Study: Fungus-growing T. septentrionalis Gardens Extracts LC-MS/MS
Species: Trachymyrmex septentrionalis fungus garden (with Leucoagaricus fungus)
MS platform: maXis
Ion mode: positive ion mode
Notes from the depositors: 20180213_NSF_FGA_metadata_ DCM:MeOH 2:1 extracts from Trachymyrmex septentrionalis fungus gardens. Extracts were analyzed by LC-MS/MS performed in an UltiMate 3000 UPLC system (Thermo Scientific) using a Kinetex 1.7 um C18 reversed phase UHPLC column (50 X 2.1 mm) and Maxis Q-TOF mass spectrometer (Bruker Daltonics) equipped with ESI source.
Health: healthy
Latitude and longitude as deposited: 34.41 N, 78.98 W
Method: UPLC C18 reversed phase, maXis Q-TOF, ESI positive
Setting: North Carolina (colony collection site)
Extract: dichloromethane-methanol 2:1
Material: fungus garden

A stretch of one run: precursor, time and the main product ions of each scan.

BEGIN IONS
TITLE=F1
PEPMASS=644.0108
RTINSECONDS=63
167.938 10
167.990 8
268.996 11
373.918 11
379.444 14
394.981 13
480.968 10
539.551 11
582.011 13
602.022 53
603.062 10
604.046 11
641.003 9
644.011 100
END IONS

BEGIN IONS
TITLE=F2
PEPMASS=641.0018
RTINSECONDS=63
158.962 12
272.010 18
292.006 17
332.828 19
416.854 13
453.981 15
490.583 30
518.006 13
528.792 25
582.035 12
601.813 17
602.031 100
602.112 13
603.032 19
END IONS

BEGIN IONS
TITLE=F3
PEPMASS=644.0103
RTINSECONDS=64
120.883 11
191.064 11
250.976 11
271.931 15
404.062 13
413.973 12
462.706 11
476.001 12
517.993 20
540.881 12
582.018 14
602.023 71
603.020 19
644.002 100
END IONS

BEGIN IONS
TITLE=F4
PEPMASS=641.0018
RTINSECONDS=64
146.001 20
361.114 20
376.149 14
423.143 13
479.005 13
498.933 15
600.275 10
602.021 100
603.016 33
604.008 7
605.351 6
606.633 11
637.969 15
641.000 8
END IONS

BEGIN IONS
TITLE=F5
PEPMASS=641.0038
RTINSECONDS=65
125.997 28
351.979 17
380.046 13
388.035 14
430.061 14
436.926 15
442.689 12
488.668 17
527.072 12
540.014 14
542.016 16
560.026 22
602.026 100
603.024 32
END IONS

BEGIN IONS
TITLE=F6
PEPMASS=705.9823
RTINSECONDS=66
403.085 13
415.950 25
497.995 17
517.112 12
581.981 18
582.028 31
602.030 90
603.027 13
634.010 13
643.947 14
644.013 100
645.021 18
645.094 22
705.987 98
END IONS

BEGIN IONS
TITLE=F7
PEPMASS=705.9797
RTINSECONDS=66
251.090 16
466.003 17
473.911 13
476.886 13
478.016 12
519.987 16
602.021 81
602.076 12
603.024 24
622.034 19
644.012 64
645.033 16
685.979 21
705.985 100
END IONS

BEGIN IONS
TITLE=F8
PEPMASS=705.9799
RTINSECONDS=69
228.040 13
298.093 17
350.910 11
399.954 13
505.739 14
518.013 11
545.044 11
582.012 17
602.023 91
603.018 17
644.009 52
645.007 18
645.050 11
705.974 100
END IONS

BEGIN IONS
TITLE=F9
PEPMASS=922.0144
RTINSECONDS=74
301.102 20
412.178 15
540.896 10
546.472 10
561.704 10
602.021 11
621.689 10
625.736 10
640.819 17
658.001 18
699.823 13
729.952 10
795.814 14
922.013 100
END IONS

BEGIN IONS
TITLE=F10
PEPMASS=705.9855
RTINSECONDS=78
131.995 7
393.058 8
430.180 12
451.932 7
583.019 10
601.966 7
602.021 33
602.994 11
603.321 8
643.902 7
644.016 100
645.005 16
685.978 25
705.983 53
END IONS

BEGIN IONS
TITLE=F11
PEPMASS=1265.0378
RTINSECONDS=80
176.069 11
217.050 12
449.121 8
458.125 14
504.697 8
563.771 9
582.822 10
605.915 12
613.774 9
626.986 13
644.009 100
645.034 13
978.524 8
1114.798 7
END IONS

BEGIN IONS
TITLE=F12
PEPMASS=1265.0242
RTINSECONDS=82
209.034 15
262.078 16
294.957 14
573.065 10
576.701 6
622.048 6
624.051 8
644.012 100
645.027 19
831.862 9
942.835 13
950.613 9
1025.040 8
1104.919 11
END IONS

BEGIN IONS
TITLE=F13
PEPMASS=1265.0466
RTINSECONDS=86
185.020 7
203.957 9
239.123 7
395.982 11
531.065 7
622.007 15
622.060 7
643.778 9
644.010 100
645.021 40
805.253 8
1008.750 14
1035.719 11
1111.790 8
END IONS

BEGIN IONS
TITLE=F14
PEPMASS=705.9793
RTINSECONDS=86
205.111 10
354.138 14
436.705 12
467.747 10
543.802 12
582.012 18
602.020 66
603.029 16
622.026 23
644.013 100
645.013 20
665.998 14
685.979 34
705.981 40
END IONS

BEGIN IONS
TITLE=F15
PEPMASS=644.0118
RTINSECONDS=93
237.186 12
351.962 11
365.851 9
457.965 9
490.710 9
498.933 11
538.012 10
582.036 18
602.013 46
603.016 14
604.036 13
617.965 10
623.985 10
644.007 100
END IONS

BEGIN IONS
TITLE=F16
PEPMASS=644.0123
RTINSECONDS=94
271.836 11
289.992 8
309.075 9
393.971 10
455.987 10
561.998 10
573.386 9
602.015 61
603.044 12
604.021 8
619.956 16
637.976 9
639.959 12
644.013 100
END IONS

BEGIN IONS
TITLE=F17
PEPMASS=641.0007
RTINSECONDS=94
219.099 22
287.087 19
294.945 9
349.967 17
518.015 13
530.990 18
540.003 34
550.780 9
582.006 16
582.981 14
602.016 100
603.045 12
604.021 15
621.985 13
END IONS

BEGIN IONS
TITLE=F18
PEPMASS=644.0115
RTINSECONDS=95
165.001 11
185.947 9
328.882 9
373.965 13
518.006 11
528.934 9
541.994 11
563.023 11
597.970 10
601.069 11
602.016 37
604.038 10
605.034 9
644.004 100
END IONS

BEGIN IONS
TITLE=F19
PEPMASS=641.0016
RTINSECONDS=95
280.044 7
319.991 14
380.928 18
426.969 10
449.958 10
476.855 10
489.816 11
558.875 14
582.026 8
583.049 11
601.954 8
602.033 100
603.032 30
603.472 8
END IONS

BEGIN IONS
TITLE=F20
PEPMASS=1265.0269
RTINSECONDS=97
267.089 17
576.721 9
602.033 7
644.009 100
645.014 12
646.032 12
658.813 11
703.601 6
763.676 8
839.327 8
918.563 12
982.655 7
1062.719 8
1063.720 7
END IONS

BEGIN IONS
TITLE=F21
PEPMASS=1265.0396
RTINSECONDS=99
415.254 9
488.831 7
511.872 8
582.719 15
613.723 6
643.948 10
644.013 100
644.094 12
645.013 25
754.671 9
845.191 6
903.830 8
1098.671 7
1107.647 7
END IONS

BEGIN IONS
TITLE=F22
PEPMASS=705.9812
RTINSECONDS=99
311.943 12
352.939 12
388.959 12
428.778 16
502.010 11
547.959 14
582.023 37
602.025 44
613.962 13
637.970 16
644.008 39
646.740 13
685.994 20
705.986 100
END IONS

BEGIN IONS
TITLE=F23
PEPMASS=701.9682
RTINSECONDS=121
218.922 11
224.019 13
414.900 12
441.132 10
443.312 9
582.020 8
583.201 14
599.960 10
602.023 35
622.029 10
644.012 100
645.010 18
685.893 9
697.990 23
END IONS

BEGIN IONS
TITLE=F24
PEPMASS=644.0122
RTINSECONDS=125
168.001 11
289.946 12
368.031 11
393.960 17
456.995 14
476.998 14
518.020 13
542.047 11
543.012 14
602.032 47
603.031 11
622.043 12
637.966 11
644.012 100
END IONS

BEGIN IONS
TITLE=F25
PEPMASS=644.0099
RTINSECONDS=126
289.935 16
308.993 13
318.991 17
350.953 14
438.862 18
490.790 13
562.021 14
582.010 13
599.970 19
602.021 100
603.047 14
639.049 12
640.984 15
644.008 93
END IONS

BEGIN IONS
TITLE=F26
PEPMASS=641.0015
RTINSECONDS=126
274.942 8
287.951 7
333.005 11
352.020 9
371.071 8
468.925 6
518.001 17
543.774 8
544.013 9
602.023 100
602.128 9
603.024 8
620.953 8
631.000 12
END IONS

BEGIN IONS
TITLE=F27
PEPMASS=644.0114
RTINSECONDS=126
146.988 23
175.036 17
262.911 22
270.914 11
311.939 13
436.020 19
542.805 12
582.018 19
583.017 14
602.028 72
618.975 16
619.938 13
640.974 14
644.013 100
END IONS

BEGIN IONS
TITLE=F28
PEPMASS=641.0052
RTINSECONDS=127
187.052 11
261.725 11
310.039 9
312.960 10
322.249 9
434.969 8
517.748 9
518.016 10
523.224 12
539.012 9
582.005 8
602.020 100
603.031 33
625.138 8
END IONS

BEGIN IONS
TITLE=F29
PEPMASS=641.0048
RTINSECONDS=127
198.966 11
220.928 9
290.976 9
336.139 10
455.992 15
466.831 9
519.982 11
540.011 8
541.000 8
582.022 15
601.960 9
602.024 100
603.027 14
641.001 23
END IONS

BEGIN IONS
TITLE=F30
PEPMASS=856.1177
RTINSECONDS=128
217.077 12
232.933 11
240.171 13
246.137 9
488.702 9
540.002 11
617.621 11
622.010 10
644.006 100
645.015 18
654.982 11
684.565 12
705.974 15
715.555 17
END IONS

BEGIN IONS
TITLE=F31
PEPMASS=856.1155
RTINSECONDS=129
164.028 10
235.084 12
240.157 9
389.097 8
486.692 13
609.677 10
622.025 8
644.017 100
656.133 11
685.050 10
705.969 9
753.916 10
771.938 14
797.815 9
END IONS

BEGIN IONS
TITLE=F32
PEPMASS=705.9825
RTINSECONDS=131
220.935 13
499.135 9
540.006 14
563.906 10
564.687 10
582.022 29
597.035 9
602.024 45
603.023 11
622.032 22
644.011 100
645.019 12
686.002 11
705.979 73
END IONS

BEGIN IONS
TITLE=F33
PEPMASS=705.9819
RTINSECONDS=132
130.971 19
135.002 14
393.994 10
436.048 11
482.974 14
493.948 11
524.800 16
602.029 44
603.026 23
643.068 9
644.009 100
645.017 18
687.998 14
705.977 99
END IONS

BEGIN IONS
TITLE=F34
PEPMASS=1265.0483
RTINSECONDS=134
288.920 7
303.152 11
622.029 12
644.007 100
644.057 12
645.027 20
645.099 11
817.172 7
829.695 7
850.678 9
873.526 6
877.595 5
898.936 8
969.436 9
END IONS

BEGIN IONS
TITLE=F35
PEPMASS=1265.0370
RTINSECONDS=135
500.896 10
528.194 7
605.950 6
622.024 8
622.857 5
644.012 100
645.012 19
714.152 6
796.686 6
803.059 10
856.164 7
1016.401 5
1132.084 7
1201.572 8
END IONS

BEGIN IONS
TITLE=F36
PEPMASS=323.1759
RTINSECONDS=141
113.060 8
131.079 10
144.080 18
162.131 9
183.065 6
234.117 8
236.100 17
237.096 8
237.119 8
238.043 7
238.119 12
279.092 12
293.161 7
323.173 100
END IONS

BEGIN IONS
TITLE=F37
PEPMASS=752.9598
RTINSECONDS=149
301.215 17
331.951 18
364.858 16
432.973 17
477.991 26
519.997 17
540.007 86
562.011 19
582.020 42
602.027 100
622.046 33
705.983 32
709.957 17
729.926 27
END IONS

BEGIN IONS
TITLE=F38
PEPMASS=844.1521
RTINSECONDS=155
223.134 38
262.141 14
303.028 13
433.039 16
523.058 12
582.935 12
589.902 14
622.030 14
643.935 13
644.013 100
644.139 12
645.022 14
647.029 12
697.992 15
END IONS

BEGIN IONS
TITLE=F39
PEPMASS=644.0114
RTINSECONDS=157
191.962 12
279.046 14
338.986 15
373.960 9
484.954 10
518.002 15
539.089 10
540.844 11
582.009 11
602.025 38
603.016 10
619.979 11
639.963 18
644.020 100
END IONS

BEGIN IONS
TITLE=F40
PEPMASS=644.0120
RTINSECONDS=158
212.147 20
233.064 18
351.001 13
419.177 11
419.955 14
426.970 16
427.032 11
455.992 25
517.996 12
540.015 12
602.026 71
603.029 38
639.970 12
644.013 100
END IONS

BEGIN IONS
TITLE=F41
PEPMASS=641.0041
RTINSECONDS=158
247.961 8
290.999 10
320.998 8
323.106 7
340.139 6
367.112 12
471.193 7
539.998 10
602.027 100
603.025 13
622.038 7
622.229 7
637.988 7
641.012 20
END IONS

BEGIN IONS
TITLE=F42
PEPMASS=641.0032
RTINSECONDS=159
219.143 10
269.971 8
425.178 10
482.510 8
518.012 8
539.995 12
541.027 8
541.995 8
562.001 13
582.004 8
602.020 100
603.037 10
622.040 9
641.005 17
END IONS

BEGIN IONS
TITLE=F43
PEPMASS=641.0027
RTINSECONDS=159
199.096 9
327.095 11
329.053 11
329.086 11
372.041 15
396.883 10
433.124 9
471.123 10
489.069 10
539.998 9
602.015 100
603.033 19
622.006 12
637.971 9
END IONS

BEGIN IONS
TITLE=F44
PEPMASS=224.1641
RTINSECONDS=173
95.086 9
96.080 11
108.088 2
109.088 2
122.063 3
124.110 61
133.095 3
149.093 2
163.038 3
179.151 2
215.031 3
224.162 100
END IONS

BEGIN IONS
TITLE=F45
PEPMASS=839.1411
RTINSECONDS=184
218.112 100
219.118 26
223.092 14
236.125 16
343.139 11
403.891 12
429.282 14
430.454 14
482.211 11
509.996 11
622.022 12
706.992 12
726.088 12
729.759 12
END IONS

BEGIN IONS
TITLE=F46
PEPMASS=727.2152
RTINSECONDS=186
139.038 12
198.091 11
267.042 16
287.055 100
288.047 13
289.065 11
329.064 13
367.085 12
389.739 11
405.078 14
582.048 14
589.264 12
629.256 11
719.393 12
END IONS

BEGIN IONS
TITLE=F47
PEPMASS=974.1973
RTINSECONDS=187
205.096 7
305.119 6
310.148 5
322.166 13
323.174 8
340.131 6
353.186 100
354.182 15
375.165 7
573.963 8
580.093 5
713.986 6
773.109 5
851.105 5
END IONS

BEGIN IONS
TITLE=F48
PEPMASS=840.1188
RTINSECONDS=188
218.106 14
219.094 13
222.080 11
296.195 17
438.065 12
464.556 15
479.528 12
505.713 13
538.158 12
604.695 12
644.019 100
646.042 13
720.207 11
790.644 14
END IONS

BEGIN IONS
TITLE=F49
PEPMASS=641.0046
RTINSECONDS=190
206.151 16
284.068 13
310.987 14
405.666 11
411.139 11
465.163 11
481.564 12
497.000 14
541.020 13
595.177 12
602.026 100
603.024 19
603.062 11
637.890 12
END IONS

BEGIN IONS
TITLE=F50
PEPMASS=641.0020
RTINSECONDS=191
270.970 12
317.150 12
319.984 12
390.992 10
423.161 11
434.188 11
476.004 9
477.974 9
503.049 12
538.023 11
582.005 21
586.030 10
602.022 100
630.992 14
END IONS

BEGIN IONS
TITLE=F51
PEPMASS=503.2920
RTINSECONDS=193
99.042 15
155.115 16
165.125 10
173.120 14
191.136 15
212.172 10
212.199 10
248.165 10
283.961 10
311.124 13
356.184 10
482.291 10
487.341 10
503.287 100
END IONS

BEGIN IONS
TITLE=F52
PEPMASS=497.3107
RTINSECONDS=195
125.093 32
189.093 32
203.102 31
213.128 46
231.141 35
269.154 57
309.182 54
311.204 57
351.191 58
385.231 39
407.261 48
425.274 100
443.291 45
497.318 37
END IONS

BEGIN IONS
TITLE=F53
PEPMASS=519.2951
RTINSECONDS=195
133.973 7
160.119 7
163.107 8
164.105 8
175.042 9
209.046 9
211.147 9
231.105 9
270.162 8
355.192 6
393.087 11
426.929 11
441.031 7
519.290 100
END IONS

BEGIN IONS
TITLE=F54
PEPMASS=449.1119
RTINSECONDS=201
125.100 15
134.058 13
140.983 19
149.062 17
153.014 15
251.091 18
287.055 100
288.052 39
288.080 13
298.258 16
303.059 29
304.046 15
372.272 17
377.253 14
END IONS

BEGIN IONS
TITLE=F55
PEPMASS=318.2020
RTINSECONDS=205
131.045 8
135.126 11
149.056 15
150.059 14
207.091 12
213.133 14
214.119 15
215.061 11
223.131 11
230.896 9
300.196 100
301.081 8
301.199 36
302.198 10
END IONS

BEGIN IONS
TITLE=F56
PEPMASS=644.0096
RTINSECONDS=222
97.094 13
142.029 15
189.168 17
228.105 13
252.932 16
270.053 14
275.132 14
302.112 18
314.179 13
356.964 15
422.174 14
540.014 26
602.022 100
644.015 38
END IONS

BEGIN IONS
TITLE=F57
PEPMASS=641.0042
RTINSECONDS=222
177.126 10
263.032 12
292.004 10
360.228 13
438.996 15
540.002 16
552.864 12
560.940 10
564.176 11
602.031 100
603.022 23
605.346 9
621.999 13
640.998 11
END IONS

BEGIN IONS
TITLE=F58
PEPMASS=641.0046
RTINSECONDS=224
310.777 19
319.968 19
329.159 12
353.058 14
373.159 18
381.178 23
426.952 14
490.239 16
550.302 14
591.672 14
601.936 16
602.041 100
618.974 13
640.999 45
END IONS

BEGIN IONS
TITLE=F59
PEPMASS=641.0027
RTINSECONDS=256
113.110 18
153.100 18
181.137 14
191.104 19
255.188 19
263.086 16
440.361 14
478.021 16
479.066 14
525.987 15
538.017 19
602.032 100
639.287 19
640.995 14
END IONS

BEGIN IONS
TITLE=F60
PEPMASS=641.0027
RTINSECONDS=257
127.050 24
150.116 33
166.992 33
168.071 23
179.069 25
287.053 23
356.207 25
372.106 38
385.707 22
397.223 24
438.176 22
499.976 27
602.033 100
622.065 26
END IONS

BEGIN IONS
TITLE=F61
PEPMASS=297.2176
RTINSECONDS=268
129.069 15
136.073 12
137.035 11
137.121 16
159.078 6
171.112 12
178.121 57
186.037 11
195.151 100
196.151 17
197.899 10
207.148 13
225.142 12
END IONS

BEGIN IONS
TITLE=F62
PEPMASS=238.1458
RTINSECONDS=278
95.062 5
107.053 6
136.115 13
137.097 12
148.076 15
149.074 6
150.093 7
171.000 6
175.071 7
178.124 100
179.097 11
179.125 17
180.095 6
209.110 6
END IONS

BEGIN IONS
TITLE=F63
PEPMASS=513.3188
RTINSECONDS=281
111.095 13
149.059 17
187.149 12
189.167 14
192.116 13
193.165 13
202.169 12
242.042 12
271.209 11
368.326 12
391.182 12
422.330 11
511.353 13
513.317 100
END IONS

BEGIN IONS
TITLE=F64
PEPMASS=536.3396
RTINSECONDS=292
104.136 20
107.084 23
119.085 25
124.089 19
137.052 18
155.124 22
184.076 100
185.074 20
185.155 19
227.139 19
291.088 20
482.103 19
515.321 19
523.178 20
END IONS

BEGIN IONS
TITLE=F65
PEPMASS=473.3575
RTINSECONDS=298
119.083 26
121.100 24
133.099 35
149.131 40
159.115 34
161.136 33
163.111 27
173.134 28
175.152 22
187.149 23
189.166 70
191.176 25
201.169 40
203.178 100
END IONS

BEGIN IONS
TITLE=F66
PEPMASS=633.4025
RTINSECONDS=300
175.146 4
177.175 3
189.169 8
217.168 3
231.179 3
235.166 5
317.202 3
407.346 5
425.339 13
425.378 13
435.324 5
471.347 100
472.346 36
473.353 9
END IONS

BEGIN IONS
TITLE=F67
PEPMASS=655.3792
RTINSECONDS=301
106.063 22
133.965 19
177.148 18
205.160 21
215.180 18
289.205 18
299.240 20
339.139 19
374.173 20
493.281 26
493.314 25
495.341 37
588.434 21
655.372 100
END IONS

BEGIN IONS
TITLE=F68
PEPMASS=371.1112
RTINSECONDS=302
99.998 7
105.033 100
106.038 7
109.107 5
157.000 6
194.880 5
226.881 5
229.904 8
240.145 4
257.061 4
265.152 6
290.986 6
349.001 5
355.954 8
END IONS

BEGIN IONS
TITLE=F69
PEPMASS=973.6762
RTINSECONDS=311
185.133 15
191.183 46
201.165 18
203.180 33
219.179 18
279.160 33
407.332 20
423.324 39
435.335 16
441.338 49
442.337 25
453.335 17
469.332 100
488.352 16
END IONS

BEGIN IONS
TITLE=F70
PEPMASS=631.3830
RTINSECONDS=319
127.031 6
147.045 7
162.093 6
171.111 7
175.140 7
177.160 8
191.141 6
228.108 7
299.072 6
331.680 6
373.161 7
451.313 13
469.326 100
470.337 23
END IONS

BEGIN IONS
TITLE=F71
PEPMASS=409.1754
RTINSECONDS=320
119.081 12
145.067 11
183.116 9
189.133 11
197.129 9
207.112 13
236.992 9
240.079 9
285.055 8
294.966 9
323.228 8
332.220 10
367.161 11
409.178 100
END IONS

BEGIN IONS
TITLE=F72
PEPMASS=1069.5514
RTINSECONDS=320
159.028 77
211.146 38
219.051 95
245.156 52
403.317 45
405.321 48
415.305 50
421.316 100
422.330 41
433.306 94
451.336 57
452.328 51
469.330 39
551.376 38
END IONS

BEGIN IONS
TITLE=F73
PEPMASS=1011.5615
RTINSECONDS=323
189.169 25
207.098 28
245.150 45
246.149 26
399.293 41
405.317 29
417.306 73
435.315 100
436.328 51
453.338 29
454.326 26
519.373 26
537.389 59
555.389 29
END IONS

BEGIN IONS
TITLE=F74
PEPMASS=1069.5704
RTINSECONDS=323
141.016 26
219.048 100
263.158 32
415.290 34
421.305 36
423.330 26
433.308 26
434.312 27
451.315 60
452.335 21
553.387 20
569.394 18
571.391 22
572.422 18
END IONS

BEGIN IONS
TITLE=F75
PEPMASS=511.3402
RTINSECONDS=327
135.117 20
163.115 23
177.169 18
185.135 21
201.073 19
223.070 23
229.139 19
245.182 23
247.047 19
291.018 20
335.184 20
346.786 19
494.361 21
509.320 100
END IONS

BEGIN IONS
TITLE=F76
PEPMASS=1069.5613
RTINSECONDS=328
219.049 100
245.154 32
263.166 27
403.297 68
421.306 45
433.306 60
434.310 32
451.314 87
452.322 39
469.326 42
470.328 28
571.401 31
889.489 54
890.494 42
END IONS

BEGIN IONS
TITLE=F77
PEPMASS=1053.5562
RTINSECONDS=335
189.168 39
191.177 37
219.041 24
245.152 100
263.164 35
405.306 40
406.314 52
407.323 39
417.327 77
418.314 31
435.313 87
436.322 40
453.341 35
537.408 68
END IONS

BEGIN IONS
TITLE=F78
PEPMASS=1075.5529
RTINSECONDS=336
183.115 22
219.058 42
245.167 23
403.087 68
453.346 21
545.163 28
595.958 26
695.433 36
695.472 52
696.468 26
836.653 24
861.721 21
1073.566 51
1075.545 100
END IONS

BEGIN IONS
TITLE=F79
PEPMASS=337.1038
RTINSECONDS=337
105.031 11
106.036 5
109.104 5
117.001 4
149.061 9
151.081 4
160.992 9
161.992 4
173.135 4
197.017 4
239.089 4
239.125 5
256.278 4
337.099 100
END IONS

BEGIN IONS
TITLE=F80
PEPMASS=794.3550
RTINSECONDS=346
95.012 14
181.199 13
184.085 11
229.033 11
250.153 9
292.206 13
331.953 10
345.182 11
357.205 10
614.315 13
674.305 10
675.328 10
734.346 31
794.364 100
END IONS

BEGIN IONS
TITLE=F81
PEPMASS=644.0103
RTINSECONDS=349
135.081 15
147.113 12
185.039 33
189.008 12
387.271 12
480.359 12
487.180 12
493.301 14
561.991 14
565.166 12
602.019 15
641.397 100
642.408 57
644.015 23
END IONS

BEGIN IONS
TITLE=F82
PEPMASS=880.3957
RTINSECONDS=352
131.094 10
173.080 15
175.102 13
177.165 10
286.131 10
379.267 12
380.182 10
557.758 12
580.262 10
737.292 10
820.388 26
821.385 15
821.546 12
880.403 100
END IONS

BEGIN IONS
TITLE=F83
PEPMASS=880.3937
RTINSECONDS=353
145.111 12
194.128 12
319.173 13
378.249 20
389.205 11
391.206 11
397.270 11
457.212 12
503.254 11
591.264 13
820.330 20
820.397 14
821.387 17
880.390 100
END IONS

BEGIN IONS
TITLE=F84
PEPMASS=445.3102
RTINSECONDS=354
117.072 9
134.104 10
143.084 10
145.096 8
211.148 8
261.133 9
271.173 11
273.255 10
291.148 9
305.214 9
331.213 8
387.265 11
421.315 8
445.313 100
END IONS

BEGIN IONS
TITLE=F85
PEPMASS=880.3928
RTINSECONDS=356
183.118 15
184.077 15
213.094 16
320.222 19
367.237 14
381.048 17
397.298 19
510.260 14
551.495 18
591.280 15
691.356 19
821.375 26
822.384 16
880.397 100
END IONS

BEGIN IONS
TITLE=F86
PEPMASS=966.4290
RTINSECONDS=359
165.089 11
328.093 10
329.208 12
404.274 10
465.271 12
498.262 12
513.258 10
513.360 11
846.411 11
847.382 14
906.404 35
906.452 21
907.409 18
966.422 100
END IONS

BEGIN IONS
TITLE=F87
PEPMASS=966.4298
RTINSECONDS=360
121.102 100
131.082 46
147.074 46
195.121 53
289.235 48
404.190 50
404.256 44
431.387 47
449.262 51
493.243 53
495.331 48
517.312 45
746.893 46
906.401 45
END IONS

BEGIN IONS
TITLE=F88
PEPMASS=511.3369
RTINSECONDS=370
105.067 18
131.088 15
191.179 23
217.160 15
227.183 18
245.170 14
267.159 100
311.208 15
336.281 14
393.223 14
415.249 14
455.315 16
471.341 18
509.291 18
END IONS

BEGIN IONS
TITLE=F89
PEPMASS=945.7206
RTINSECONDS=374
189.161 32
191.178 11
203.178 47
205.162 25
207.170 36
247.171 11
249.177 16
409.336 100
410.339 20
410.366 24
427.347 29
437.330 32
455.351 23
471.323 12
END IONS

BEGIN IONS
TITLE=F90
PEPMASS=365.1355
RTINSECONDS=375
117.077 15
161.052 11
182.150 14
188.105 10
236.135 11
243.107 8
255.204 7
284.290 11
285.178 12
285.286 7
303.100 11
349.145 8
351.359 7
365.131 100
END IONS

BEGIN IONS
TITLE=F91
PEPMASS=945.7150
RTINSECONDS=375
163.147 13
189.159 62
203.179 57
205.163 74
206.165 18
207.174 46
249.186 32
409.343 100
410.348 56
427.351 39
437.349 55
438.339 22
455.350 36
471.330 14
END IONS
